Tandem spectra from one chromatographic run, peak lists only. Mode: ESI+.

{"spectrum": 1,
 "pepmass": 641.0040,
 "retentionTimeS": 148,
 "peaks": [[640.9968,11],[637.9712,10],[622.0309,9],[602.0228,100],[540.0013,10],[512.8362,7],[467.1361,9],[413.1790,34],[298.8868,9]]}

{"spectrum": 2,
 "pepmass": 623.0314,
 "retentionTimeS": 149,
 "peaks": [[623.0323,100],[558.0151,23],[541.0062,8],[540.0042,77],[477.9841,26],[475.9893,15],[457.9787,4],[455.9828,13],[415.9667,9],[413.9703,9],[395.9600,4],[393.9633,16],[351.9516,5],[331.9438,8],[289.9297,5]]}

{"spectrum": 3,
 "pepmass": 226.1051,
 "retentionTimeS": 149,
 "peaks": [[106.0428,6],[106.0060,4],[105.0393,100],[105.0030,52],[103.0228,13],[95.0169,3],[79.0199,8],[77.0034,5]]}

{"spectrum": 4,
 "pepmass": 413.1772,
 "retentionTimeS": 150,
 "peaks": [[413.1767,100],[395.1685,1],[292.0807,1],[249.0917,4],[248.0889,32],[170.0349,1]]}

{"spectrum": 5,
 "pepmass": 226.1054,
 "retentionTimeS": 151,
 "peaks": [[106.0425,12],[106.0082,3],[105.0394,100],[105.0029,49],[103.0239,11],[95.0173,4],[79.0193,9],[77.0036,6]]}

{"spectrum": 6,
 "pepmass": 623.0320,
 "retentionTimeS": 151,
 "peaks": [[623.0321,100],[558.0152,26],[541.0063,8],[540.0034,80],[477.9854,31],[475.9902,17],[457.9803,5],[455.9832,13],[415.9662,9],[413.9703,11],[393.9639,17],[351.9514,6],[331.9433,7],[289.9300,5]]}

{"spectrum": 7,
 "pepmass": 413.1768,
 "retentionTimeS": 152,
 "peaks": [[413.1760,100],[395.1680,1],[292.0809,1],[249.0914,5],[248.0885,30]]}

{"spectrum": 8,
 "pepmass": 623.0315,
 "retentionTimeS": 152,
 "peaks": [[623.0318,100],[558.0144,26],[541.0062,9],[540.0043,80],[478.9866,4],[477.9857,30],[475.9894,15],[457.9787,4],[455.9830,15],[415.9662,11],[413.9702,9],[393.9636,16],[351.9518,6],[331.9432,9],[289.9303,4]]}

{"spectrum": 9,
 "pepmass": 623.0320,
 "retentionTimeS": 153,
 "peaks": [[623.0309,100],[558.0148,26],[541.0057,10],[540.0039,76],[477.9850,30],[475.9900,18],[457.9798,5],[455.9823,17],[415.9657,11],[413.9693,11],[393.9633,17],[373.9572,3],[353.9467,5],[351.9506,7],[331.9443,9],[289.9313,5],[269.9223,4]]}

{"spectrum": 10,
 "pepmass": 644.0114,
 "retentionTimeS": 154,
 "peaks": [[644.0114,100],[638.9906,4],[603.0242,4],[602.0256,30],[582.0127,5],[517.9993,6],[393.9590,5],[348.2206,4],[324.2880,4],[288.1484,4]]}

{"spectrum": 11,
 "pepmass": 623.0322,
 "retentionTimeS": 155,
 "peaks": [[623.0321,100],[558.0150,27],[541.0087,8],[540.0040,81],[478.9866,4],[477.9859,32],[475.9899,18],[457.9793,4],[455.9818,14],[415.9664,11],[413.9713,12],[393.9636,17],[353.9480,4],[351.9494,6],[331.9428,8],[290.9150,3],[289.9308,5]]}

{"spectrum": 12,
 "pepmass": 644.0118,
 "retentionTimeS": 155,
 "peaks": [[644.0121,100],[639.9243,6],[622.0296,11],[603.0178,10],[602.0248,38],[582.0189,7],[542.0180,5],[540.0104,6],[518.0007,5],[477.9816,5],[413.1797,5],[393.9604,5]]}

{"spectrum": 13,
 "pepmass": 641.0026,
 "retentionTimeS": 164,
 "peaks": [[640.9952,10],[622.0283,18],[603.0228,9],[602.0226,100],[540.0059,11],[327.2168,9],[325.2064,8]]}

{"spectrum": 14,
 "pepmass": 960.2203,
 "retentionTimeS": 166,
 "peaks": [[695.9581,4],[645.0168,16],[644.0132,100],[622.0300,9],[420.1839,8],[386.1990,6],[357.2014,7],[343.2125,4],[342.1962,6],[341.1981,22],[340.1867,18],[339.2798,4],[339.1825,63],[326.1531,5],[295.1529,7],[243.1126,4],[169.0883,4],[168.0802,4],[151.0697,4]]}

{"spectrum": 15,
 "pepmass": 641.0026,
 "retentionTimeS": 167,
 "peaks": [[641.0119,17],[622.0289,25],[603.0318,17],[602.0215,100],[581.9922,10],[540.0045,12],[158.9388,12]]}

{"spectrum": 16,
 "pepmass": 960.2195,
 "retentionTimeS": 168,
 "peaks": [[646.0129,4],[645.0105,9],[644.0119,100],[622.0314,6],[503.2238,4],[441.1417,4],[436.2201,5],[421.1922,4],[420.1840,8],[357.1954,12],[345.2298,3],[343.2141,5],[342.2018,4],[341.2015,26],[340.1857,7],[339.1813,43],[226.9329,5],[215.1024,4]]}

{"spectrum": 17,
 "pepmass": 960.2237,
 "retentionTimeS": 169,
 "peaks": [[947.4664,4],[946.4897,5],[945.4841,10],[703.3688,5],[646.0190,3],[645.0104,10],[644.0120,100],[623.0340,3],[622.0293,10],[558.0851,4],[503.2249,4],[421.1869,26],[420.1847,62],[410.1951,5],[409.2016,7],[391.1862,5],[357.1920,14],[342.2051,6],[341.1977,18],[340.1851,16],[339.1850,56],[326.1422,5],[295.1567,11],[269.1374,3],[244.1024,6],[243.0980,34],[215.0992,21],[187.1010,8],[150.0656,17],[120.0544,6]]}

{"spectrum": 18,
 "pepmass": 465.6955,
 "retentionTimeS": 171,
 "peaks": [[465.6949,19],[457.6892,3],[457.1913,6],[456.6875,10],[447.6811,5],[445.1500,5],[444.1538,8],[443.6816,9],[435.2183,4],[434.6749,7],[417.2100,4],[416.6567,5],[416.1647,7],[407.6558,3],[407.1507,9],[406.1358,12],[398.1506,4],[385.6509,4],[385.1441,3],[376.1375,3],[371.1439,3],[350.1094,3],[325.1259,3],[309.1212,8],[308.1173,34],[268.1139,3],[262.9115,3],[251.1255,4],[250.1041,3],[218.0601,4],[168.0781,8],[167.0580,4],[151.0692,11],[150.0666,100],[140.0805,10],[136.0847,6]]}

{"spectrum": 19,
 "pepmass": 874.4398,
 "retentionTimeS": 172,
 "peaks": [[874.4327,8],[846.4465,3],[703.3527,4],[685.3275,4],[632.3299,9],[598.2864,6],[504.2241,3],[503.2240,12],[497.7279,3],[461.2360,4],[422.1901,3],[421.1878,34],[420.1876,100],[338.1588,16],[326.1384,12],[320.1479,14],[308.1151,5],[298.1432,6],[296.1515,3],[295.1519,17],[250.1056,3],[244.1001,16],[243.0971,80],[226.0676,3],[216.1016,6],[215.0997,45],[188.1057,3],[187.1034,12],[179.0601,3],[172.0751,8],[167.0609,6],[158.0708,4],[151.0690,5],[150.0664,46],[144.0748,5],[120.0527,17]]}

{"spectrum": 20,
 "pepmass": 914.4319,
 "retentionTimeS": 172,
 "peaks": [[914.4333,100],[898.4211,1],[897.4382,1],[896.4872,1],[896.4237,2],[895.4941,1],[894.4796,1],[893.4750,2],[886.3428,1],[871.4003,1],[870.4062,2],[798.3775,1],[752.3931,2],[660.2952,1],[644.0128,1],[622.0356,2],[559.2420,1],[497.2376,1],[470.2377,1],[469.2377,1],[466.2077,2],[465.6865,1],[393.1572,1],[392.1926,1],[391.1857,3],[387.2048,2],[386.2003,17],[292.1510,1],[264.1584,1],[243.1012,1],[225.1059,6],[210.1087,1],[209.1087,4],[181.1134,4],[151.0712,1],[150.0676,3]]}

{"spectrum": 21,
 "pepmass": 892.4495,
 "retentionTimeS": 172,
 "peaks": [[876.4431,3],[875.4493,10],[874.4401,22],[775.3618,3],[703.3447,4],[633.3326,3],[632.3320,5],[537.2730,4],[504.2284,4],[503.2255,12],[461.2359,3],[443.2188,3],[422.1913,8],[421.1887,31],[420.1859,100],[409.1829,3],[386.2003,3],[338.1590,11],[326.1395,10],[320.1516,7],[308.1191,5],[298.1421,5],[296.1566,3],[295.1529,13],[244.1026,10],[243.0968,61],[216.1030,4],[215.1003,28],[188.1034,3],[187.1012,9],[172.0762,8],[158.0719,6],[151.0689,4],[150.0667,37],[144.0756,4],[120.0532,8]]}

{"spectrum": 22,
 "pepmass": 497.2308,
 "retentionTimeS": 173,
 "peaks": [[497.2303,100],[489.2275,3],[488.7258,10],[488.2251,16],[475.7180,5],[475.2171,9],[448.1972,3],[447.6925,5],[447.1518,6],[446.1640,4],[439.1910,4],[438.6892,10],[429.6839,3],[429.1402,4],[416.6800,3],[382.1219,3],[364.1119,3],[359.6513,3],[359.1506,10],[350.1458,5],[337.1391,2],[336.1471,10],[327.1421,3],[314.1332,4],[302.1148,5],[294.1025,3],[293.1088,4],[280.1024,4],[275.1333,7],[274.1300,40],[271.0938,2],[230.1378,3],[168.0794,6],[151.0694,6],[150.0667,52],[140.0807,6]]}

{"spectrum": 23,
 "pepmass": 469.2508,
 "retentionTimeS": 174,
 "peaks": [[448.2513,5],[435.2196,15],[417.2070,29],[380.1873,7],[367.2096,8],[366.7095,13],[358.2051,13],[357.7028,25],[353.2109,5],[352.7104,12],[334.1674,8],[324.1815,5],[295.1521,18],[278.0988,6],[274.1323,5],[269.1348,19],[268.1148,31],[264.1559,14],[251.1231,7],[224.0862,13],[223.1260,7],[209.1097,11],[186.1292,10],[181.1119,20],[179.0599,7],[169.0818,7],[168.0792,65],[167.0587,9],[153.1139,8],[151.0701,14],[150.0667,100],[141.0847,8],[140.0813,86],[137.0899,6],[136.0857,49],[70.0289,12]]}

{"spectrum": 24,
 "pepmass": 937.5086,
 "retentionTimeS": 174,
 "peaks": [[937.5071,20],[920.4960,2],[919.5014,2],[730.3824,2],[729.3833,6],[669.3627,3],[503.2848,2],[470.2485,3],[469.2402,10],[436.2214,7],[435.2193,28],[418.2113,4],[417.2072,15],[388.2101,4],[387.2039,26],[386.1997,100],[352.1777,3],[350.2001,3],[334.1660,5],[295.1527,7],[292.1529,7],[274.1323,3],[269.1364,14],[264.1536,4],[241.1396,3],[210.1132,7],[209.1094,46],[182.1159,4],[181.1126,22],[168.0794,18],[153.1139,5],[151.0698,3],[150.0668,23],[140.0820,6]]}

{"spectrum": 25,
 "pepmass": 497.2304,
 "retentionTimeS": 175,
 "peaks": [[497.2305,100],[488.7263,11],[488.2259,16],[475.7171,4],[475.2174,8],[466.2104,3],[448.1992,3],[447.6945,6],[447.1551,6],[446.1657,3],[439.1921,5],[438.6882,9],[429.6842,3],[429.1394,4],[416.6792,5],[382.1223,4],[364.1112,4],[363.1319,3],[359.6522,5],[359.1519,11],[350.1443,6],[337.1414,3],[336.1478,13],[327.1398,3],[314.1335,6],[302.1132,5],[293.1074,7],[280.1023,6],[275.1351,10],[274.1303,37],[271.0931,3],[230.1368,4],[168.0780,7],[151.0692,8],[150.0669,55],[140.0815,8]]}

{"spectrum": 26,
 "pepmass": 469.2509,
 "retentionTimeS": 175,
 "peaks": [[435.2180,12],[418.2083,8],[417.2092,30],[386.2034,6],[380.1818,8],[367.2093,6],[366.7080,13],[358.2053,15],[357.7057,17],[352.7103,11],[352.1814,6],[336.1588,5],[334.1682,6],[331.6877,8],[302.1597,5],[295.1501,16],[274.1292,6],[269.1350,16],[268.1146,28],[266.1367,6],[264.1548,12],[251.1243,10],[224.0854,21],[209.1100,15],[196.0898,5],[186.1280,13],[181.1128,14],[168.0785,66],[167.0602,9],[153.1138,5],[151.0713,14],[150.0663,100],[141.0829,7],[140.0814,100],[136.0856,55],[70.0289,17]]}

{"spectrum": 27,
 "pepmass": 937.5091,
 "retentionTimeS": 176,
 "peaks": [[937.5107,19],[919.5019,5],[730.3874,5],[729.3846,8],[622.0340,6],[497.7307,3],[497.2307,3],[470.2497,4],[469.2399,14],[436.2314,3],[435.2180,32],[418.2138,4],[417.2050,19],[388.2050,4],[387.2026,30],[386.2000,100],[350.1929,4],[295.1512,15],[292.1517,6],[274.1300,4],[270.1340,4],[269.1363,15],[264.1575,6],[251.1247,3],[226.9347,4],[223.1258,4],[210.1138,7],[209.1106,51],[181.1112,17],[169.0811,4],[168.0787,19],[153.1141,10],[151.0690,7],[150.0665,25],[140.0812,13],[86.0616,5]]}

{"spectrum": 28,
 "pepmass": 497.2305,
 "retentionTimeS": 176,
 "peaks": [[497.2303,100],[489.2288,4],[488.7212,10],[488.2252,17],[479.2177,4],[475.7166,8],[475.2167,13],[473.1698,4],[466.7106,4],[466.2142,4],[447.1504,8],[439.1913,6],[438.6898,11],[429.1403,7],[416.6778,4],[382.1223,6],[364.1114,7],[359.6551,6],[359.1505,14],[350.1455,8],[336.6500,8],[336.1462,12],[328.1326,4],[314.1345,10],[305.1245,6],[302.1162,6],[293.1122,5],[275.1340,10],[274.1306,60],[271.0964,3],[230.1396,6],[168.0782,10],[151.0691,9],[150.0665,70],[141.0856,4],[140.0794,7]]}

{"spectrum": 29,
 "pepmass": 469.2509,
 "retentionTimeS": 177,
 "peaks": [[435.2253,15],[417.2118,23],[385.2042,7],[366.7128,12],[357.7033,28],[353.2164,7],[352.7057,15],[352.1783,9],[334.1720,6],[331.6853,8],[302.1613,8],[295.1518,23],[292.1538,8],[274.1308,15],[269.1340,26],[268.1552,6],[268.1150,31],[265.1614,7],[264.1582,22],[251.1245,7],[250.1031,7],[229.0990,9],[224.0871,22],[223.1207,7],[209.1100,22],[192.0820,9],[182.1135,7],[181.1133,18],[179.0574,10],[168.0786,70],[151.0708,12],[150.0670,100],[140.0804,65],[137.0884,8],[136.0856,65],[70.0291,15]]}

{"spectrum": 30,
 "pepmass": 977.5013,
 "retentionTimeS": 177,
 "peaks": [[977.5025,100],[960.5065,1],[959.4737,1],[955.5332,1],[937.4733,1],[934.4835,2],[933.4831,2],[860.4205,1],[709.3597,1],[699.8948,1],[658.7673,1],[645.0075,1],[644.0140,3],[497.7310,2],[497.2308,1],[421.1879,1],[359.2084,1],[357.1973,2],[355.1790,2]]}

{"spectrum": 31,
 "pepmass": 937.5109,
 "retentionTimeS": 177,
 "peaks": [[937.4968,18],[644.0125,6],[617.3292,4],[559.9702,4],[469.2398,11],[437.2129,5],[436.2200,8],[435.2165,27],[417.2105,7],[392.1939,5],[388.1996,10],[387.2058,21],[386.1999,100],[334.1671,7],[295.1514,7],[269.1383,15],[251.1271,8],[209.1104,55],[181.1120,27],[168.0790,18],[158.9410,5],[151.0689,5],[150.0647,24],[140.0805,5]]}

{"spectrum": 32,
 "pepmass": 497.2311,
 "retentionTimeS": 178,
 "peaks": [[497.2297,100],[488.7221,9],[488.2253,21],[479.2262,6],[475.7160,5],[475.2180,11],[474.2258,5],[466.2099,5],[447.6972,6],[447.1486,8],[439.1908,7],[438.6847,7],[430.1928,6],[417.6802,5],[387.1823,5],[386.1754,6],[385.6753,5],[381.1476,5],[364.1104,6],[363.1245,6],[359.6517,5],[359.1514,9],[350.1602,6],[336.1449,14],[328.1330,5],[327.1424,6],[314.1341,6],[302.1109,7],[293.1071,13],[280.1030,5],[274.1293,57],[230.1378,10],[168.0787,6],[151.0716,9],[150.0672,53],[140.0810,7]]}

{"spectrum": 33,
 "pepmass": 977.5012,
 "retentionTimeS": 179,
 "peaks": [[977.5027,100],[959.4979,2],[934.4797,1],[646.0253,1],[644.0137,5],[625.3984,1],[497.7300,2],[497.2445,2],[490.9602,2],[359.2131,3],[357.1947,5],[355.1656,3]]}

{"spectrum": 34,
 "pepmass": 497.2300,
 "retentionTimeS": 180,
 "peaks": [[497.2312,100],[489.2301,13],[488.7302,7],[488.2205,21],[475.7176,13],[475.2144,10],[466.2141,9],[447.6992,7],[438.6853,7],[430.1924,4],[429.6805,4],[425.6873,6],[403.1633,5],[364.1096,6],[359.1493,8],[350.1429,5],[340.1467,5],[336.1497,5],[335.1445,6],[334.6551,5],[334.1597,5],[327.1417,7],[306.1243,6],[285.1277,4],[280.1049,7],[275.1319,9],[274.1303,22],[241.0517,6],[230.1395,6],[214.8955,8],[181.1096,5],[168.0784,12],[151.0722,5],[150.0664,51]]}

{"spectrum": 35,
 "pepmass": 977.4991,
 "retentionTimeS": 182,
 "peaks": [[977.5017,100],[959.5077,6],[937.4960,7],[803.4438,6],[644.0096,18],[622.0346,11],[502.8607,9],[359.2119,6],[357.1893,13],[355.1750,22],[339.1920,7],[301.2163,7]]}

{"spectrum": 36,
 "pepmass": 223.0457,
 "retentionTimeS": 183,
 "peaks": [[210.9902,12],[209.9939,6],[208.9929,100],[208.0123,11],[207.0133,70],[196.9555,3],[194.9763,2],[192.9740,7],[191.9805,11],[190.9806,61],[189.0011,5],[176.9590,2],[169.0128,7],[158.9465,3],[151.0002,4],[132.9872,4],[73.0104,3]]}

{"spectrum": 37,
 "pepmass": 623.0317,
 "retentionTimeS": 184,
 "peaks": [[623.0314,100],[559.0162,4],[558.0146,28],[541.0063,10],[540.0033,86],[478.9823,4],[477.9856,31],[475.9899,19],[457.9775,5],[455.9829,17],[415.9657,12],[413.9698,11],[393.9637,18],[373.9554,4],[353.9477,4],[351.9510,7],[331.9431,11],[291.9266,4],[290.9150,5],[289.9296,5],[287.9347,4],[269.9226,4]]}

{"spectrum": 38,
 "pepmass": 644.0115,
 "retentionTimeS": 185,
 "peaks": [[644.0119,100],[622.0347,15],[604.0195,5],[603.0240,5],[602.0260,41],[484.3239,5],[480.8171,6],[301.0570,5],[279.0301,6],[268.9156,5]]}

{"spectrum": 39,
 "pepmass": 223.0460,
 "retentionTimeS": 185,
 "peaks": [[210.9924,22],[209.9924,21],[208.9924,100],[207.0130,62],[190.9806,61],[176.9558,14],[174.8774,9],[158.9448,10],[146.9477,10],[132.9843,10],[132.8987,10],[101.9177,8],[84.9258,13],[73.0115,12]]}

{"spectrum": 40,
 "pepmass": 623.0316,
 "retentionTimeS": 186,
 "peaks": [[623.0316,100],[558.0151,26],[541.0057,10],[540.0037,88],[478.9834,4],[477.9854,34],[475.9894,20],[457.9779,6],[455.9831,16],[415.9655,12],[413.9697,13],[393.9639,21],[373.9559,4],[353.9460,4],[351.9510,8],[331.9437,11],[289.9305,6],[269.9228,4]]}

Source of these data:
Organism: Cyanobacteria
Instrument: maXis
Study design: Cyanobacteria crude extracts and solid-phase extraction (SPE) fractions were analysed by LC-MS/MS for molecular networking. The runs include extracts, fractions, pooled QC and methanol blanks, with no designed comparison between conditions.
Sample: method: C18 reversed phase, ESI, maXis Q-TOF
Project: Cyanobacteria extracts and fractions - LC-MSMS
